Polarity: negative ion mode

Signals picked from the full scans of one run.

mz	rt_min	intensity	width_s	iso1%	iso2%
359.987	1.42	1.5e2	4	-	-
457.961	1.42	3.6e1	7	-	-
668.070	1.43	7.7e1	6	-	-
666.060	1.44	2.3e2	7	-	-
344.028	1.44	1.3e2	9	-	-
651.099	1.44	6.6e1	5	-	-
330.031	1.44	5.5e1	9	-	-
273.091	1.44	3.7e1	7	-	-
306.068	1.45	8.7e2	7	17	9
359.991	1.45	1.8e2	7	25	-
210.086	1.45	7.9e1	8	-	-
637.108	1.45	7.4e1	7	34	22
705.014	1.45	3.6e1	6	-	-
272.084	1.45	2.6e2	9	-	-
667.065	1.45	1.8e2	6	-	-
254.074	1.45	1.6e2	8	-	-
288.063	1.45	8.9e1	7	-	-
338.060	1.45	7.0e1	5	-	-
179.045	1.45	6.4e1	7	-	-
404.040	1.45	4.1e1	5	-	-
358.983	1.46	2.1e2	8	-	-
128.032	1.46	8.9e1	8	-	-
143.043	1.47	9.1e1	8	-	-
160.003	1.47	6.0e1	6	-	-
669.067	1.48	4.7e1	7	-	-
137.008	1.49	4.5e1	13	-	-
540.040	1.53	1.9e2	6	24	6
540.046	1.54	2.0e2	6	23	-
456.942	1.55	1.2e2	9	41	-
1024.129	1.56	2.3e2	4	40	34
345.908	1.56	4.5e1	3	-	-
765.963	1.56	3.5e1	8	-	-
428.947	1.57	6.0e1	6	-	-
742.017	1.58	7.6e1	4	-	-
1100.052	1.58	7.2e1	2	-	-
508.900	1.58	3.9e1	10	-	-
759.000	1.59	6.8e1	11	-	-
607.893	1.59	6.6e1	10	-	-
137.004	1.59	3.9e1	5	-	-
290.981	1.60	1.1e2	12	-	-
1135.005	1.60	5.1e1	4	-	-
278.069	1.60	4.2e1	3	-	-
870.929	1.60	4.1e1	9	35	-
755.002	1.61	1.0e3	12	27	33
439.981	1.61	1.1e2	3	-	-
772.961	1.61	1.0e2	12	-	-
868.930	1.61	8.1e1	12	-	-
1102.026	1.61	4.2e1	5	-	-
195.030	1.62	8.8e1	12	-	-
742.004	1.62	8.3e1	6	-	-
767.961	1.62	6.4e1	7	-	-
428.940	1.62	4.8e1	4	-	-
1135.994	1.62	4.6e1	8	-	-
439.974	1.63	1.3e2	7	-	-
867.926	1.63	8.6e1	11	-	-
1114.032	1.63	7.6e1	11	-	-
527.956	1.63	3.8e1	5	-	-
359.010	1.64	2.2e3	9	-	-
1128.990	1.64	3.5e2	10	-	-
741.011	1.64	3.1e2	11	-	-
739.031	1.64	2.7e2	12	29	-
770.961	1.64	2.6e2	11	-	-
771.958	1.64	2.2e2	12	-	-
438.984	1.64	9.7e1	9	-	-
520.082	1.64	4.9e1	5	-	-
179.997	1.64	4.7e1	6	-	-
798.998	1.64	4.4e1	6	33	-
357.979	1.65	3.4e3	10	-	-
358.592	1.65	1.0e3	10	-	-
719.046	1.65	1.9e2	9	23	-
718.049	1.65	1.9e2	11	-	-
1100.035	1.65	9.9e1	8	-	-
691.011	1.65	7.1e1	5	-	-
850.924	1.65	5.7e1	10	-	-
1128.000	1.65	5.6e1	6	-	-
638.096	1.65	4.1e1	9	-	-
260.013	1.65	3.5e1	8	-	-
1128.999	1.66	3.7e2	6	-	-
116.016	1.66	2.0e2	9	-	-
692.003	1.66	5.4e1	9	-	-
517.937	1.66	5.3e1	5	-	-
1129.997	1.67	7.0e2	11	54	54
797.006	1.67	1.2e2	8	-	-
772.971	1.67	9.3e1	4	56	-
742.015	1.67	9.0e1	7	-	-
248.843	1.67	8.1e1	13	-	-
849.922	1.67	6.0e1	8	-	-
278.070	1.67	5.6e1	3	-	-
869.933	1.67	5.1e1	8	-	-
360.006	1.67	2.0e3	11	-	-
437.978	1.67	6.8e2	10	-	-
717.049	1.67	6.7e2	10	-	-
361.038	1.67	2.5e2	12	-	-
274.985	1.67	2.2e2	11	-	-
637.095	1.67	1.4e2	9	-	-
362.027	1.67	1.3e2	13	-	-
762.105	1.67	8.4e1	9	-	-
743.007	1.67	8.1e1	10	-	-
195.974	1.67	7.1e1	9	-	-
849.913	1.67	6.3e1	9	-	-
359.224	1.67	3.8e1	11	-	-
358.465	1.68	9.6e2	10	-	-
769.959	1.68	8.3e2	11	-	-
259.008	1.68	3.4e2	11	-	-
358.311	1.68	1.7e2	7	-	-
240.999	1.68	1.0e2	9	-	-
179.994	1.68	5.8e1	9	-	-
428.952	1.68	4.4e1	5	-	-
1101.030	1.68	3.9e1	7	-	-
797.997	1.68	3.7e1	3	-	-
161.984	1.69	2.2e2	12	9	-
227.020	1.69	7.4e1	10	-	-
690.004	1.70	2.1e2	12	-	-
278.068	1.71	4.4e1	3	-	-
526.939	1.72	1.0e2	5	-	-
527.949	1.73	5.6e1	4	-	-
266.892	1.73	4.1e1	4	-	-
345.907	1.73	3.6e1	3	-	-
428.943	1.75	4.4e1	3	-	-
631.159	1.78	4.4e1	3	-	-
137.008	1.81	4.3e1	13	-	-
359.022	1.85	1.1e2	3	-	-
764.201	1.86	7.7e1	4	43	-
611.131	1.89	1.4e3	4	26	16
665.053	1.89	1.6e2	3	-	-
664.045	1.89	1.3e2	3	-	-
631.165	1.89	7.1e1	3	-	-
649.084	1.89	4.9e1	3	-	-
306.071	1.89	4.3e1	5	-	-
970.173	1.89	3.8e1	3	-	-
669.182	1.90	5.1e1	3	44	-
1339.390	1.91	8.3e1	4	60	32
645.175	1.97	2.3e2	3	-	-
763.201	1.98	2.5e2	3	-	-
137.005	2.00	4.2e1	10	-	-
647.195	2.01	1.5e2	3	-	-
450.050	2.01	5.6e1	3	-	-
685.167	2.06	7.9e1	4	-	-
685.181	2.07	7.0e1	4	-	-
646.196	2.10	4.9e1	5	-	-
645.177	2.11	1.9e2	4	-	-
1323.382	2.11	3.7e1	4	-	-
137.008	2.14	4.7e1	9	-	-
520.071	2.14	3.5e1	3	-	-
340.120	2.19	5.8e1	2	-	-
374.036	2.29	3.3e2	4	-	-
373.039	2.30	4.6e2	3	-	-
374.033	2.30	3.7e2	4	-	-
470.949	2.30	8.6e1	4	29	-
137.007	2.37	5.6e1	16	-	-
481.051	2.40	2.2e2	3	28	-
464.067	2.40	1.4e2	3	27	-
224.054	2.41	1.2e2	3	-	-
179.037	2.43	4.2e1	4	-	-
208.057	2.44	9.0e1	3	-	-
341.083	2.45	7.3e2	3	-	-
343.087	2.45	7.3e1	2	-	-
303.071	2.47	4.2e1	2	-	-
137.008	2.52	5.8e1	36	-	-
309.060	2.54	5.1e1	2	-	-
164.071	2.57	6.2e1	3	-	-
463.043	2.58	7.0e1	3	-	-
408.022	2.59	4.8e2	3	-	-
407.028	2.59	4.6e2	3	-	-
422.018	2.59	4.2e2	3	14	16
504.942	2.59	8.1e1	3	-	-
479.037	2.60	9.5e1	3	-	-
341.091	2.65	6.1e1	3	-	-
382.088	2.66	4.3e1	4	-	-
358.025	2.67	4.0e1	5	-	-
374.053	2.68	2.3e2	3	-	-
138.055	2.77	4.8e1	3	-	-
403.999	2.83	6.8e1	3	-	-
478.078	2.87	1.1e3	3	17	-
353.092	2.87	8.0e1	3	-	-
386.055	2.97	1.1e2	3	-	-
727.181	2.98	2.4e2	3	29	-
408.036	3.09	4.6e1	4	-	-
137.005	3.12	4.8e1	5	-	-
420.044	3.13	8.9e1	3	-	-
137.008	3.13	5.1e1	9	-	-
436.035	3.14	9.5e1	2	-	-
508.089	3.15	1.7e2	3	21	-
323.127	3.16	6.9e2	2	-	-
324.135	3.16	1.2e2	3	-	-
624.034	3.20	1.1e2	4	-	-
429.974	3.20	1.0e2	3	-	-
153.017	3.21	8.0e1	3	-	-
152.009	3.21	5.5e1	3	-	-
203.079	3.23	6.3e1	3	-	-
137.013	3.24	7.4e1	3	-	-
551.167	3.31	1.2e2	3	35	-
137.006	3.31	4.9e1	6	-	-
493.090	3.38	2.1e3	3	-	-
591.012	3.38	2.8e2	3	-	-
494.092	3.39	2.2e3	3	16	8
428.098	3.39	2.5e2	2	-	-
985.204	3.39	2.0e2	2	-	-
1038.110	3.39	1.0e2	2	-	-
593.008	3.39	5.5e1	2	-	-
1009.171	3.39	5.4e1	3	-	-
430.098	3.39	3.9e1	3	-	-
941.153	3.40	1.3e2	3	84	-
572.054	3.40	1.0e2	3	-	-
448.045	3.41	2.0e3	4	-	-
449.036	3.41	1.4e3	2	-	-
450.046	3.41	2.5e2	4	-	-
388.067	3.41	1.9e2	4	-	-
948.017	3.41	1.6e2	3	-	-
816.147	3.41	8.3e1	2	-	-
950.019	3.41	6.3e1	3	-	-
481.043	3.41	5.0e1	5	-	-
964.112	3.41	4.7e1	3	-	-
479.038	3.42	1.9e2	4	-	-
545.959	3.42	1.5e2	3	-	-
463.044	3.42	1.0e2	5	-	-
933.061	3.42	4.1e1	2	-	-
451.041	3.42	2.5e2	5	-	-
223.057	3.44	4.6e2	3	14	-
385.108	3.44	1.7e2	3	-	-
537.188	3.44	6.1e1	3	-	-
530.036	3.44	6.0e1	4	-	-
478.080	3.45	3.7e1	3	-	-
388.071	3.53	2.2e2	2	-	-
385.115	3.53	3.6e1	3	20	-
755.192	3.56	1.4e2	2	38	-
137.007	3.64	5.2e1	24	-	-
521.198	3.69	7.3e1	4	-	-
683.244	3.69	6.3e1	3	-	-
247.057	3.70	1.1e2	4	-	-
455.094	3.70	3.6e1	6	-	-
508.094	3.70	1.1e2	4	-	-
385.108	3.74	6.0e1	4	-	-
739.193	3.75	2.5e3	3	35	9
839.118	3.75	1.0e2	3	-	-
1133.288	3.75	6.5e1	3	-	-
450.049	3.80	7.0e1	3	-	-
862.099	3.83	3.5e1	3	-	-
386.107	3.84	1.3e3	3	-	-
205.042	3.84	1.1e3	3	-	-
223.054	3.84	1.1e3	3	-	-
824.134	3.84	6.8e2	3	40	-
247.057	3.84	4.9e2	4	-	-
530.028	3.84	3.9e2	4	-	-
1210.250	3.84	3.1e2	3	79	-
871.145	3.84	2.9e2	3	35	45
387.117	3.84	2.9e2	4	-	-
206.052	3.84	2.2e2	3	-	-
771.216	3.84	1.9e2	3	-	-
265.069	3.84	1.8e2	3	-	-
164.045	3.84	1.6e2	3	-	-
501.076	3.84	1.1e2	4	-	-
795.184	3.84	8.9e1	3	-	-
421.085	3.84	6.2e1	2	-	-
860.115	3.84	5.5e1	3	-	-
453.094	3.84	4.1e1	3	-	-
190.023	3.85	2.7e2	4	-	-
531.034	3.85	2.4e2	4	30	-
325.087	3.85	1.6e2	3	-	-
551.165	3.85	1.4e2	4	38	-
769.209	3.85	1.3e2	3	39	-
295.077	3.85	9.7e1	3	-	-
221.078	3.85	7.2e1	3	-	-
607.156	3.85	6.8e1	4	-	-
528.026	3.85	5.4e1	4	-	-
427.098	3.85	5.3e1	4	-	-
388.115	3.85	5.1e1	4	-	-
367.096	3.85	4.6e1	3	-	-
485.037	3.85	4.3e1	5	-	-
179.068	3.85	4.2e1	4	-	-
526.027	3.86	4.4e1	4	-	-
593.129	3.87	6.7e1	4	-	-
468.143	3.87	5.3e1	4	-	-
431.189	3.88	1.1e2	3	-	-
232.070	3.89	1.3e2	3	-	-
231.061	3.90	7.6e2	3	-	-
233.068	3.90	7.2e1	3	-	-
875.152	3.92	1.0e2	3	-	-
479.053	3.93	1.1e3	3	18	37
509.047	3.93	3.3e2	3	-	-
873.149	3.93	2.2e2	3	-	-
575.974	3.93	2.0e2	3	26	-
493.054	3.93	2.0e2	3	25	18
861.156	3.93	1.3e2	3	45	20
955.115	3.93	1.1e2	3	-	-
511.053	3.93	8.2e1	4	-	-
525.036	3.93	7.6e1	3	-	-
483.058	3.93	6.0e1	4	-	-
977.112	3.93	6.0e1	3	-	-
711.098	3.93	4.7e1	4	-	-
547.019	3.93	3.8e1	3	-	-
389.119	3.96	1.3e2	3	-	-
549.068	3.97	4.1e1	8	-	-
385.101	3.98	1.6e3	3	-	-
205.046	3.98	4.2e2	3	-	-
386.111	3.98	4.1e2	3	-	-
223.057	3.98	3.7e2	3	14	-
609.135	3.98	1.9e2	3	-	-
247.058	3.98	1.6e2	3	-	-
164.046	3.98	4.9e1	3	-	-
190.027	3.99	6.6e1	4	-	-
610.146	3.99	5.0e1	3	37	-
519.177	4.00	2.6e2	3	-	-
681.229	4.00	2.4e2	3	-	-
265.066	4.00	4.8e1	3	-	-
432.187	4.02	6.0e1	2	-	-
492.094	4.02	3.6e1	3	-	-
484.099	4.03	8.1e1	3	-	-
193.048	4.03	6.3e1	4	-	-
369.076	4.04	4.2e2	3	22	-
551.171	4.04	5.6e1	2	-	-
505.162	4.05	1.4e2	3	-	-
389.123	4.05	8.1e1	4	-	-
755.189	4.12	4.2e1	4	-	-
593.141	4.14	5.8e1	4	-	-
1341.334	4.14	9.6e1	5	-	-
137.007	4.14	4.4e1	6	-	-
825.230	4.16	2.2e2	4	41	-
648.151	4.16	1.4e2	4	66	-
1341.318	4.16	1.2e2	3	69	-
649.162	4.16	4.4e1	4	-	-
369.078	4.17	1.9e2	3	-	-
460.122	4.17	1.5e2	4	-	-
370.076	4.17	3.5e1	3	-	-
352.096	4.18	7.1e1	3	-	-
137.007	4.19	4.8e1	48	-	-
551.161	4.21	3.7e1	5	-	-
593.137	4.26	1.8e3	3	29	8
693.060	4.26	6.4e1	3	30	-
322.090	4.28	1.0e2	4	-	-
915.263	4.28	6.7e1	3	-	-
421.039	4.28	5.4e1	5	-	-
235.114	4.29	1.3e2	4	-	-
101.022	4.29	4.8e1	4	-	-
161.039	4.29	4.5e1	5	-	-
420.028	4.30	1.7e2	4	-	-
1359.346	4.31	3.5e1	2	-	-
535.184	4.32	1.6e2	3	24	-
591.162	4.36	7.4e1	4	-	-
753.211	4.37	4.3e2	4	39	12
475.165	4.39	4.9e1	2	-	-
385.181	4.40	1.4e2	3	-	-
530.104	4.40	7.1e1	2	-	-
480.096	4.40	3.6e1	3	-	-
813.303	4.47	7.4e1	4	38	-
797.318	4.47	6.6e1	3	-	-
481.057	4.52	6.4e2	3	-	-
446.038	4.52	6.4e2	3	-	-
482.056	4.52	4.1e2	3	18	-
575.972	4.52	1.1e2	4	-	-
509.043	4.52	1.1e2	4	-	-
578.977	4.52	7.8e1	4	-	-
477.046	4.52	2.6e3	3	-	-
478.057	4.52	6.7e2	3	-	-
479.055	4.52	4.4e2	3	-	-
447.043	4.52	4.1e2	3	-	-
543.055	4.52	5.6e1	5	-	-
464.065	4.53	1.3e2	3	-	-
449.055	4.53	9.5e1	2	-	-
385.146	4.53	3.9e1	4	-	-
431.187	4.57	4.0e2	4	21	-
530.100	4.57	1.6e2	4	24	-
510.052	4.57	3.8e1	5	-	-
431.183	4.57	3.2e2	4	-	-
753.212	4.58	1.3e2	5	46	-
577.142	4.61	1.7e3	4	30	8
676.060	4.62	1.1e2	4	60	-
677.061	4.63	7.5e1	4	-	-
565.184	4.67	6.4e1	4	46	-
359.144	4.69	6.7e1	3	-	-
620.111	4.69	4.0e1	4	-	-
521.199	4.70	1.3e2	4	36	-
329.139	4.70	1.1e2	4	-	-
717.264	4.76	4.6e1	9	-	-
533.161	4.79	4.5e1	4	-	-
753.214	4.81	8.9e1	6	42	-
395.000	4.88	8.0e1	4	-	-
484.995	4.88	6.5e1	4	-	-
510.182	4.88	6.4e1	4	-	-
193.050	4.88	3.5e1	5	-	-
436.972	4.89	4.1e1	7	-	-
732.047	4.90	1.8e3	4	62	20
703.096	4.90	4.9e2	5	39	-
735.060	4.90	2.9e2	4	34	29
340.074	4.90	1.6e2	3	-	-
702.104	4.90	1.1e2	4	-	-
800.093	4.90	3.7e1	3	-	-
223.038	4.90	2.2e3	3	-	-
339.066	4.90	8.4e2	4	-	-
164.040	4.90	7.5e2	3	-	-
224.060	4.90	7.0e2	5	24	-
208.032	4.90	3.8e2	4	-	-
438.988	4.90	3.7e2	5	25	-
179.067	4.90	3.6e2	4	-	-
730.041	4.90	3.6e2	8	-	-
731.044	4.90	3.0e2	8	-	-
701.114	4.90	2.5e2	3	-	-
115.001	4.90	2.4e2	4	-	-
223.414	4.90	1.7e2	3	-	-
149.022	4.90	1.5e2	5	11	-
